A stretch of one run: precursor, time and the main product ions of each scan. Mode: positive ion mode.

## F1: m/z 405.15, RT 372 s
405.1536	100
387.1871	13
369.1712	12
327.1240	12
341.1754	12
359.1495	10
387.1360	9
281.1170	9
373.1297	9
341.1391	8
345.1355	8
299.1280	8
299.1641	8
313.1438	8
281.1532	8
225.1286	8
239.1085	7
295.1320	7

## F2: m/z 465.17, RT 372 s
465.1740	100
447.1560	12
433.1470	11
387.1407	9
327.1230	8
429.1905	8
267.1385	8
309.1111	8
323.1281	8
83.0494	7
415.1437	7
341.1391	7
187.1122	7
295.1335	7
281.1169	7
173.0961	7
239.1072	7
119.0856	7

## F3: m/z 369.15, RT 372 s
291.1226	100
231.1019	90
245.1171	81
273.1122	78
263.1270	66
305.1380	66
351.1420	65
259.0964	64
217.1221	62
323.1498	59
369.1537	59
203.1067	58
189.0910	58
277.1068	56
337.1298	56
319.1178	55
333.1330	49
185.0965	49

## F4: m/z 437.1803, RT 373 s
405.1610	100
359.1518	94
313.1432	92
419.1700	91
341.1383	86
373.1674	80
401.1570	74
299.1273	71
253.1223	66
331.1547	66
345.1360	64
281.1174	61
295.1326	61
327.1597	60
239.1071	59
387.1435	59
285.1127	55
391.1785	54

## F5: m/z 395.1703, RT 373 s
395.1711	100
317.1386	63
377.1605	59
331.1539	52
299.1275	49
363.1479	45
271.1325	44
229.1223	43
359.1493	41
257.1173	41
303.1228	39
285.1117	37
215.1067	36
289.1431	35
345.1343	34
243.1378	34
201.0911	32
349.1647	32

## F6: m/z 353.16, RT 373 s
335.1478	100
353.1595	90
275.1277	80
229.1224	77
289.1431	77
215.1074	74
307.1536	71
247.1329	60
257.1173	58
317.1383	57
321.1338	56
173.0964	49
303.1223	46
293.1385	46
233.1172	46
243.1377	44
187.1120	44
159.0806	43

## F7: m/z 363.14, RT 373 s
363.1432	100
345.1708	34
299.1641	26
317.1754	25
345.1342	21
317.1383	20
327.1593	19
303.1247	18
271.1692	18
229.1230	16
257.1166	16
271.1332	16
257.1537	16
285.1465	16
243.1372	15
299.1281	15
171.1171	15
285.1135	15

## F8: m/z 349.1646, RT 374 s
349.1657	100
331.1544	75
303.1589	60
285.1484	50
243.1382	41
271.1331	40
257.1533	35
229.1222	34
289.1444	33
313.1433	32
157.1016	31
243.1014	28
145.1013	28
183.1165	27
173.0959	26
211.1126	26
225.1279	25
187.1118	25

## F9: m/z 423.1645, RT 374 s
423.1664	100
359.1538	20
299.1294	18
345.1354	17
285.1132	17
161.1287	16
391.1417	15
405.1562	15
327.1576	14
271.1342	13
313.1453	13
229.1225	13
299.1653	13
387.1870	13
257.1176	12
253.1231	12
405.2042	12
201.0912	12

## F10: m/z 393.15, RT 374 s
393.1531	100
375.1440	19
301.1433	18
375.1816	17
361.1298	16
315.1226	16
287.1279	15
269.1164	15
255.1023	15
241.1220	15
329.1749	15
333.1340	13
347.1496	13
329.1386	13
171.1173	12
297.1488	12
315.1592	11
343.1175	11

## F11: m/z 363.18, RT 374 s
363.1816	100
345.1709	95
299.1641	66
317.1750	53
345.1332	49
285.1485	49
317.1384	49
257.1170	48
257.1537	46
327.1597	44
299.1284	41
303.1232	41
285.1127	41
229.1220	40
271.1331	38
171.1171	37
243.1379	36
215.1065	36

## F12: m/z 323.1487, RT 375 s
323.1484	100
305.1382	76
245.1173	59
259.1332	57
217.1224	57
277.1438	53
173.1325	47
203.1067	43
231.1381	43
291.1245	40
159.1170	40
287.1277	40
305.1746	38
263.1287	38
231.1014	37
171.1167	36
157.1015	35
189.0911	34

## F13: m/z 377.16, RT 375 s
377.1600	100
359.1497	26
331.1547	24
313.1432	20
299.1278	20
345.1378	19
271.1330	17
171.1169	15
285.1490	14
317.1395	14
257.1165	14
253.1221	13
183.1166	12
211.1123	12
225.1283	12
281.1167	12
313.1795	11
359.1903	11

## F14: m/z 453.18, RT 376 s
453.1809	100
421.1501	30
357.1338	18
329.1381	18
315.1224	18
343.1181	18
211.1126	17
447.3478	17
375.1424	17
297.1117	16
213.0917	16
215.1065	15
283.0969	15
283.1324	15
361.1267	15
269.1176	14
287.1275	14
301.1433	14

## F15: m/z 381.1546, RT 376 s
381.1532	100
303.1227	35
363.1442	33
243.1013	28
257.1180	27
275.1278	26
317.1391	25
229.1227	25
285.1123	24
201.0917	23
345.1707	23
271.1329	23
303.1587	22
215.1072	22
261.1128	22
331.1180	21
363.1816	21
349.1309	21

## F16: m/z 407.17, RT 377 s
407.1697	100
389.1584	29
329.1389	29
343.1547	19
361.1660	19
301.1435	17
283.1324	17
311.1274	17
269.1172	16
347.1500	16
375.1469	16
255.1374	15
241.1223	15
315.1554	14
227.1076	14
371.1460	14
315.1269	13
213.1279	13

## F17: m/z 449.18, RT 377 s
371.1491	100
431.1639	99
417.1605	93
325.1434	84
343.1549	80
353.1384	80
297.1489	73
413.1524	71
447.3491	69
311.1280	69
389.1605	68
403.1784	64
135.0810	64
211.1122	57
385.1643	57
283.1329	56
163.0758	55
107.0858	55

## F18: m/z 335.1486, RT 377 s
335.1487	100
317.1386	53
289.1434	48
271.1328	38
229.1226	35
257.1172	34
317.1753	33
243.1386	30
215.1066	25
275.1288	24
299.1641	23
187.1119	22
201.0908	22
159.1172	21
271.1690	21
211.1122	20
201.1276	20
171.1171	20

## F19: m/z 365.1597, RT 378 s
365.1595	100
301.1431	44
319.1539	41
347.1495	40
287.1277	40
259.1333	36
241.1223	32
245.1178	28
199.1119	27
347.1866	25
171.1168	24
213.1274	24
273.1486	23
227.1071	23
157.1012	22
305.1398	22
329.1750	22
185.0966	21

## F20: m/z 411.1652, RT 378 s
411.1703	100
333.1337	39
273.1121	35
287.1276	28
361.1266	28
301.1069	27
315.1223	26
393.1500	26
213.0919	25
379.1365	24
255.1020	24
291.1228	23
305.1377	23
245.1178	23
231.1019	22
269.1170	22
259.0958	22
227.1071	22

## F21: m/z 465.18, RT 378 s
465.1748	100
433.1488	12
421.1884	12
159.1493	12
447.1565	11
387.1400	11
327.1227	9
447.3449	9
401.1585	9
281.1171	9
341.1385	8
323.1268	8
327.1596	8
128.1072	8
359.1498	7
369.1710	7
177.0913	7
313.1438	7

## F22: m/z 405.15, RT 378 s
405.1529	100
387.1844	14
387.1366	13
341.1759	10
281.1170	9
369.1715	9
327.1595	9
313.1437	8
299.1282	8
373.1287	8
341.1393	8
345.1707	7
359.1876	7
239.1075	7
359.1466	7
323.1645	6
309.1472	6
327.1230	6

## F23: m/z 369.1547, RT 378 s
291.1225	100
231.1017	90
245.1172	75
319.1180	67
263.1266	67
273.1123	65
217.1219	64
351.1441	64
203.1069	63
305.1376	62
259.0964	60
337.1295	60
189.0910	59
217.0860	57
277.1069	57
185.0964	56
213.0915	55
157.1014	55

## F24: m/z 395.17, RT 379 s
395.1707	100
377.1588	66
317.1386	57
271.1328	56
257.1174	47
345.1340	46
331.1543	45
299.1276	41
359.1497	40
363.1452	38
229.1224	35
285.1122	35
313.1429	35
349.1654	35
285.1482	35
303.1234	33
289.1432	32
215.1068	32

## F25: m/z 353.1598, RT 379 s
353.1600	100
335.1494	85
275.1278	80
229.1225	72
289.1436	62
257.1175	57
215.1069	56
307.1538	55
247.1333	55
187.1118	53
321.1351	52
293.1389	51
261.1099	44
233.1171	42
201.1273	41
243.1383	40
317.1384	40
201.0911	39

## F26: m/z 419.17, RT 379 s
419.1692	100
401.1554	16
387.1474	11
341.1389	9
401.2056	9
355.1527	9
359.1486	9
373.1654	9
355.1921	8
327.1588	8
281.1165	8
313.1429	8
299.1285	8
253.1239	7
211.1124	7
309.1484	7
267.1373	7
295.1321	7

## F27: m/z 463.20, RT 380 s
463.2045	100
445.1921	32
431.1242	29
431.1870	24
297.1489	23
427.1759	22
447.3474	22
357.1698	21
225.1273	20
413.1605	20
227.1072	20
105.0698	20
311.1273	19
343.1555	19
339.1601	19
367.1546	19
189.0917	18
403.1789	18

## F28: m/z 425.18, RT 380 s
329.1387	100
375.1451	81
347.1497	80
301.1430	80
361.1660	77
241.1225	73
315.1220	72
407.1733	71
269.1173	65
287.1275	63
227.1062	62
215.1068	62
297.1121	61
255.1013	59
245.1163	59
333.1334	58
393.1588	57
273.1124	56

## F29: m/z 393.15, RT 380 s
393.1526	100
375.1432	19
287.1273	19
315.1219	18
329.1746	18
375.1810	16
361.1267	16
329.1381	16
227.1071	16
269.1172	15
347.1492	15
301.1431	14
333.1341	14
255.1013	13
241.1228	13
357.1699	13
315.1584	12
273.1123	12

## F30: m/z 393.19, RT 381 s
375.1406	100
361.1274	88
287.1276	88
393.1928	82
301.1429	79
269.1175	78
227.1068	74
241.1225	73
329.1384	73
329.1748	72
375.1884	71
315.1590	70
315.1223	69
357.1700	67
255.1018	65
273.1123	62
347.1500	60
255.1380	58

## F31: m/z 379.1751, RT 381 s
379.1754	100
361.1648	54
315.1588	47
301.1427	45
343.1548	33
255.1385	32
333.1700	30
273.1473	29
283.1329	29
269.1524	27
287.1281	26
347.1480	25
319.1549	24
227.1066	24
297.1478	23
273.1156	23
185.0965	23
241.1225	22

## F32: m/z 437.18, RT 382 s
419.1704	100
313.1429	84
359.1497	76
341.1389	75
405.1600	70
253.1236	68
387.1431	66
299.1277	65
257.1177	63
327.1233	61
355.1543	59
271.1323	56
281.1171	56
401.1569	54
243.1018	51
317.1390	50
377.1612	49
285.1118	47

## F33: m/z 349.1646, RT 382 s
349.1660	100
331.1540	58
303.1586	54
285.1486	45
257.1540	34
271.1328	32
243.1382	32
229.1222	31
313.1429	28
215.1070	26
289.1438	24
243.1002	23
171.1168	21
225.1283	20
271.0981	19
211.1121	19
119.0857	18
173.0965	18

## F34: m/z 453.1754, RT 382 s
453.1799	100
315.1223	20
329.1383	20
421.1510	20
375.1434	19
343.1181	18
357.1324	18
269.1172	17
287.1275	17
241.1232	16
403.1370	15
297.1120	15
227.1073	15
255.1014	14
447.3468	13
385.1225	13
435.1567	13
343.1550	13

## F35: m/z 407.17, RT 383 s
407.1700	100
389.1565	30
329.1386	29
343.1543	26
375.1460	23
283.1330	23
241.1224	22
361.1650	20
301.1438	20
315.1595	17
269.1173	17
255.1377	17
325.1437	17
297.1483	16
311.1273	16
315.1231	16
371.1471	16
287.1280	15

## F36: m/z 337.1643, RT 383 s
337.1646	100
319.1540	80
273.1484	68
291.1590	54
259.1328	52
231.1378	50
231.1019	48
217.1222	46
301.1426	46
203.1067	45
171.1171	38
217.0863	38
199.1118	35
291.1223	35
259.0960	34
189.0906	34
157.1012	34
245.1536	34

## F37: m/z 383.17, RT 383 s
305.1383	100
319.1546	99
365.1597	98
287.1277	96
231.1019	92
245.1174	87
259.1329	83
333.1334	80
227.1078	77
217.1222	74
347.1498	74
273.1124	73
171.1170	69
351.1457	65
199.1123	64
291.1228	63
217.0874	59
203.1068	55

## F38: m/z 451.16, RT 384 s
355.1549	100
419.1341	99
419.1746	95
295.1328	93
341.1390	89
433.1917	88
415.1754	88
285.1123	88
345.1345	87
447.3461	85
373.1238	84
327.1591	83
223.1126	82
299.1282	80
267.1021	80
313.1433	79
253.1228	78
373.1660	78

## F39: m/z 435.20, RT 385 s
417.2011	100
403.1359	99
417.1443	95
371.1895	86
283.1332	85
357.1323	76
297.1480	71
339.1584	70
325.1433	68
269.1173	68
311.1281	67
329.1385	67
311.1625	66
251.1067	64
389.1541	64
353.1759	63
253.1227	63
227.1073	62

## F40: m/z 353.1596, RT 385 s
353.1602	100
335.1487	99
275.1276	90
289.1434	75
215.1067	74
229.1220	71
257.1177	67
307.1540	67
233.1176	64
173.0963	64
247.1329	61
187.1119	59
317.1386	57
243.1006	53
201.0913	52
303.1229	52
261.1110	49
321.1342	49

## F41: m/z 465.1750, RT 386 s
465.1745	100
433.1496	15
447.2131	10
239.1074	10
327.1553	9
313.1435	9
267.1372	9
387.1803	9
327.1286	8
405.1536	8
447.3489	8
309.1119	8
299.1276	8
369.1339	8
159.0807	8
283.1332	7
341.1385	7
257.1178	7

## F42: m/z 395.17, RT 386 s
395.1704	100
317.1385	58
377.1598	50
257.1174	43
331.1539	42
299.1277	39
363.1461	37
271.1329	37
285.1121	35
345.1339	34
215.1071	34
229.1225	33
335.1496	31
303.1226	30
313.1427	30
285.1485	28
243.1375	28
289.1437	27

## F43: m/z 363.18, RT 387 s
363.1830	100
345.1703	77
299.1641	55
317.1752	47
345.1337	41
285.1484	41
229.1225	40
327.1594	39
317.1383	39
303.1231	37
285.1122	37
257.1175	36
257.1536	35
215.1073	34
271.1682	33
271.1327	31
157.1012	30
225.1284	29

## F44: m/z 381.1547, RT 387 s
381.1528	100
303.1225	39
215.1073	29
243.1013	27
363.1440	27
257.1171	25
363.1821	25
349.1288	24
229.1223	24
317.1752	24
275.1279	22
331.1176	21
321.1334	21
285.1122	20
303.1586	20
289.1434	20
317.1388	19
289.1107	19

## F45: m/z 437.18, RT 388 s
359.1506	100
419.1697	99
405.1622	84
387.1458	83
313.1433	77
299.1279	71
327.1235	69
253.1225	69
373.1669	68
271.1322	65
227.1074	62
215.1067	60
331.1534	60
173.0965	57
401.1558	56
211.1126	54
267.1407	54
295.1318	53

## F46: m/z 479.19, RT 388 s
479.1938	100
447.1718	19
461.1822	17
429.1530	15
383.1471	14
355.1551	13
401.1608	12
281.1168	12
443.1710	12
341.1379	11
313.1430	11
163.0755	11
327.1245	10
309.1475	10
267.1377	10
83.0493	10
337.1439	10
299.1283	10

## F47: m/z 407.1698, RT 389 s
407.1696	100
389.1558	23
329.1383	22
375.1463	20
301.1432	19
283.1330	17
361.1654	17
357.1343	16
343.1548	15
241.1231	15
311.1274	15
255.1389	15
227.1066	14
371.1471	14
269.1175	14
347.1512	14
315.1233	13
297.1485	13

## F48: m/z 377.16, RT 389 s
377.1590	100
359.1492	29
299.1278	23
331.1542	21
313.1431	20
359.1865	18
345.1351	17
271.1329	15
317.1395	15
239.1074	14
285.1490	14
253.1226	13
313.1795	13
225.1278	12
171.1174	12
341.1402	12
157.1013	12
211.1115	12

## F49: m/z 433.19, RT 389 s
433.1896	100
415.1783	25
401.1680	18
369.1703	17
397.1635	14
295.1329	13
401.1141	12
309.1474	12
387.1821	11
281.1539	11
341.1398	11
355.1549	11
313.1439	11
373.1668	11
327.1590	11
119.0856	10
281.1171	10
253.1227	10

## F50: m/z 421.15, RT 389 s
421.1474	100
403.1782	19
343.1551	17
357.1698	14
297.1480	13
325.1422	13
283.1324	12
389.1171	12
315.1588	11
385.1635	11
241.1231	10
389.1678	10
311.1636	10
297.1116	10
361.1671	9
339.1589	9
255.1384	9
375.1850	8

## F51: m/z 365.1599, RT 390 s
365.1595	100
347.1492	49
287.1279	48
319.1541	38
259.1329	38
241.1225	36
301.1429	34
347.1863	32
305.1383	31
227.1068	30
213.1279	27
199.1117	27
333.1357	27
301.1794	25
157.1013	25
217.1230	25
245.1169	24
329.1411	24

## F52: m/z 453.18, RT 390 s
453.1812	100
329.1389	23
357.1331	23
421.1517	22
375.1451	21
269.1171	20
227.1080	19
283.1331	18
315.1220	17
297.1114	17
343.1180	16
255.1021	15
189.0918	15
435.1571	15
343.1549	14
447.3468	14
287.1277	14
301.1432	13

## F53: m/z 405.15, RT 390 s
405.1531	100
387.1837	11
387.1382	9
341.1752	9
359.1488	9
369.1704	9
327.1255	8
373.1253	8
299.1272	7
313.1432	7
299.1643	7
345.1328	7
281.1531	7
341.1383	7
359.1881	6
327.1554	6
239.1068	6
107.0856	6

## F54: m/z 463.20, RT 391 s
463.2042	100
445.1872	38
325.1443	26
399.1845	24
353.1387	23
385.1659	22
417.1921	21
431.1322	21
427.1772	20
447.3467	20
109.0651	20
431.1759	20
267.1377	19
297.1477	19
339.1596	18
227.1067	18
325.1070	18
107.0857	17

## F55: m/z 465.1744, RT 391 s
465.1772	100
433.1504	12
447.3450	11
327.1247	11
253.1213	10
239.1072	8
241.1226	8
323.1661	8
447.1666	7
387.1841	7
107.0860	7
355.1207	7
369.1735	7
369.1368	7
341.1414	7
299.1299	7
215.1082	7
345.1376	6

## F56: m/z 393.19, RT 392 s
393.1927	100
375.1812	93
315.1219	85
287.1278	83
375.1434	78
329.1747	75
361.1298	71
269.1172	68
315.1589	68
227.1072	67
241.1228	63
269.1525	63
301.1431	61
357.1705	60
347.1493	60
333.1345	57
255.1384	56
283.1325	52

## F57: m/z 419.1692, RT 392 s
419.1681	100
401.1536	16
387.1457	11
341.1393	11
383.1880	10
355.1559	9
327.1599	9
253.1227	9
373.1615	9
401.2069	8
295.1317	8
299.1273	8
355.1947	8
241.1224	7
313.1455	7
145.1013	7
119.0857	7
225.1273	7

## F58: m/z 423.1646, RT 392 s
423.1656	100
345.1353	17
285.1128	17
391.1385	16
313.1439	14
299.1287	14
317.1403	13
239.1074	13
313.1073	13
327.1237	13
257.1167	13
363.1442	13
345.1725	12
405.2003	12
405.1558	12
387.1834	12
359.1886	11
331.1200	11

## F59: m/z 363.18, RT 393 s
363.1815	100
345.1710	75
299.1644	51
317.1753	51
285.1485	48
327.1595	46
257.1180	45
317.1384	44
257.1537	42
303.1231	40
345.1332	39
229.1223	38
285.1124	38
211.1123	35
157.1014	34
215.1069	34
299.1282	34
239.1072	33

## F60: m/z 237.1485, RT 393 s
237.1488	100
159.1171	22
181.0861	14
219.1383	9
177.1275	8
163.0755	7
135.0805	5
137.0598	5
121.0650	4
109.0649	4
131.0855	3
93.0700	3
139.0755	3
151.0753	3
173.1325	3
99.0443	3
107.0856	3
119.0857	2

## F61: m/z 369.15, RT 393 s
231.1015	100
291.1224	87
203.1069	81
273.1123	75
259.0957	71
245.1169	71
337.1262	71
189.0910	62
217.0867	57
277.1060	57
263.1273	57
319.1176	56
351.1405	56
249.1118	51
213.0916	50
173.0960	48
161.0966	46
177.0912	46

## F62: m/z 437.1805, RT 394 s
359.1495	100
419.1674	95
341.1390	90
299.1280	89
405.1619	82
313.1434	80
285.1119	79
211.1123	77
271.1325	76
345.1352	75
215.1063	72
377.1622	72
327.1226	66
253.1232	65
373.2071	64
373.1646	63
257.1168	63
295.1321	60

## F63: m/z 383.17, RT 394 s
305.1379	100
287.1278	90
245.1173	90
259.1328	87
291.1227	75
217.1222	73
333.1332	73
365.1590	70
231.1016	68
273.1123	68
351.1447	64
203.1068	63
319.1544	60
347.1492	59
189.0911	57
315.1219	55
227.1066	55
217.0863	51

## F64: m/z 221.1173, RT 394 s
161.0963	100
165.0548	54
203.1067	53
85.0286	34
137.0962	25
221.1168	23
163.0755	14
83.0493	13
133.1011	6
175.1119	5
119.0855	4
137.0600	3
147.1170	3
161.1320	3
105.0699	3
161.0608	3
179.1062	2
146.0732	2

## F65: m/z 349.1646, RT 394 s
349.1651	100
331.1538	61
303.1588	52
285.1481	48
271.1327	39
243.1379	35
229.1225	33
289.1441	32
173.0960	28
187.1116	27
313.1427	27
157.1012	27
225.1274	26
211.1120	26
215.1069	26
171.1168	25
257.1528	24
159.1169	23

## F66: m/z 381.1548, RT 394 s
381.1531	100
303.1224	36
289.1073	31
215.1068	30
257.1175	29
243.1019	28
303.1585	28
229.1226	27
349.1289	26
363.1393	26
321.1339	26
345.1712	25
275.1278	24
285.1165	23
173.0960	22
317.1389	22
317.1752	22
285.1481	21

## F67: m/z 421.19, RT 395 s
421.1902	100
403.1754	40
343.1551	32
325.1435	32
357.1701	30
385.1633	30
297.1478	27
283.1319	25
269.1177	24
315.1587	23
255.1374	23
375.1828	21
329.1746	21
311.1273	21
227.1066	21
389.1688	20
241.1234	20
269.1518	20

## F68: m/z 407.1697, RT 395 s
407.1695	100
389.1558	25
329.1383	21
343.1545	21
283.1326	20
375.1463	19
347.1505	19
301.1428	17
287.1277	16
361.1657	16
255.1376	16
241.1228	16
269.1173	15
315.1231	15
255.1015	14
311.1276	14
357.1351	13
343.1913	13

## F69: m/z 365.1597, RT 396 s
365.1597	100
347.1492	42
287.1276	39
227.1069	34
259.1324	32
245.1175	31
241.1224	31
319.1539	31
305.1381	29
301.1435	28
347.1864	27
199.1120	27
333.1348	26
273.1488	24
329.1379	23
301.1792	23
273.1126	23
329.1747	23

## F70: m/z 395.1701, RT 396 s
395.1701	100
317.1383	52
377.1602	44
271.1327	37
299.1275	37
257.1174	34
363.1456	34
229.1220	33
215.1071	33
331.1545	30
201.0912	29
345.1342	28
289.1432	27
211.1119	27
243.1376	27
335.1499	26
275.1279	26
359.1488	26

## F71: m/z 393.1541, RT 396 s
393.1523	100
375.1816	23
315.1227	19
227.1075	18
269.1174	17
329.1748	16
361.1271	16
375.1429	16
241.1230	16
315.1591	15
269.1530	15
357.1701	14
255.1384	13
287.1280	13
301.1061	13
255.1013	13
297.1477	13
333.1333	12

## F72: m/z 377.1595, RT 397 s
377.1587	100
359.1470	20
299.1273	19
313.1431	17
331.1539	16
317.1387	15
253.1225	15
359.1886	14
285.1483	14
271.1331	13
345.1322	13
229.1218	13
257.1169	12
299.1642	12
341.1740	11
171.1167	11
243.1378	11
313.1795	11

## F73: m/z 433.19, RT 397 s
433.1898	100
415.1764	28
355.1546	19
309.1485	17
369.1696	16
401.1671	16
387.1804	14
295.1322	13
397.1651	12
225.1280	12
227.1071	12
267.1382	11
313.1429	11
373.1663	11
159.0803	11
327.1593	11
401.1226	11
185.0963	11

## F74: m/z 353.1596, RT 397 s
353.1601	100
275.1274	76
335.1486	65
229.1227	65
215.1068	64
261.1113	54
289.1435	53
187.1120	48
233.1170	47
307.1537	46
293.1382	43
247.1322	42
257.1173	42
321.1349	41
317.1381	39
303.1225	37
201.1280	37
243.1004	36

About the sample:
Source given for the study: environmental samples
Acquired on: Q Exactive
Sample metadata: method: C18 reverse phase, positive ESI, Q Exactive; extract: PPL solid-phase extraction, methanol elution; material: seawater dissolved organic matter
Project: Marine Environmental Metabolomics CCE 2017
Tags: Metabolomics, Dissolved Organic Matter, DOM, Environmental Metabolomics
